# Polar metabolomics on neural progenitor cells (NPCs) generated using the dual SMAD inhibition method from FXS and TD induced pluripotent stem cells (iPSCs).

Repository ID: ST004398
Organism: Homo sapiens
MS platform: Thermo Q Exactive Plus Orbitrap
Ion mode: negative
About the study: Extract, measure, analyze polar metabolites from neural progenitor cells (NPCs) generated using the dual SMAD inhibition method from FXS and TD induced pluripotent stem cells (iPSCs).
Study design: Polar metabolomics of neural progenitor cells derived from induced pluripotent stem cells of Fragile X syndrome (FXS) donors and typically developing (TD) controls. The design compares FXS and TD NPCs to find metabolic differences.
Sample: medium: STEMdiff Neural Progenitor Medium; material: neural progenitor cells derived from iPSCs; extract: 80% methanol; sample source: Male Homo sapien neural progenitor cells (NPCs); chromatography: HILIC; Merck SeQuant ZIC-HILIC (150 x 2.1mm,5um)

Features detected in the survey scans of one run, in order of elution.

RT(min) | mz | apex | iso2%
4.99 | 129.018 | 1.5e5 | -
5.02 | 172.957 | 1.1e6 | -
5.02 | 117.019 | 6.2e5 | -
5.02 | 116.034 | 6.1e5 | -
5.02 | 241.084 | 3.7e5 | -
5.02 | 100.998 | 2.8e5 | -
5.02 | 240.089 | 2.1e5 | -
5.02 | 222.078 | 1.8e5 | -
5.02 | 122.966 | 1.6e5 | -
5.02 | 123.038 | 1.4e5 | -
5.04 | 276.932 | 1.5e5 | -
5.06 | 91.039 | 3.0e5 | -
5.06 | 258.079 | 1.9e5 | -
5.09 | 182.963 | 1.5e5 | -
5.09 | 272.973 | 1.3e5 | -
5.09 | 289.986 | 1.5e5 | -
5.11 | 76.969 | 1.1e6 | -
5.11 | 71.012 | 4.2e5 | -
5.11 | 162.959 | 3.0e5 | -
5.11 | 89.432 | 2.4e5 | -
5.11 | 102.055 | 1.9e5 | -
5.11 | 78.958 | 1.4e5 | -
5.14 | 199.037 | 5.3e5 | -
5.14 | 96.968 | 2.8e5 | -
5.14 | 192.001 | 1.6e5 | -
5.14 | 133.030 | 1.6e5 | -
5.14 | 228.932 | 1.5e5 | -
5.14 | 219.089 | 1.3e5 | -
5.14 | 271.975 | 1.7e5 | -
5.16 | 95.024 | 1.3e6 | -
5.16 | 76.003 | 4.7e5 | -
5.16 | 76.987 | 4.6e5 | -
5.16 | 117.020 | 4.4e5 | -
5.16 | 154.061 | 3.9e5 | -
5.16 | 100.003 | 3.5e5 | -
5.16 | 287.990 | 3.5e5 | -
5.16 | 84.019 | 3.4e5 | -
5.16 | 158.054 | 2.6e5 | -
5.16 | 85.039 | 2.3e5 | -
5.16 | 92.013 | 2.1e5 | -
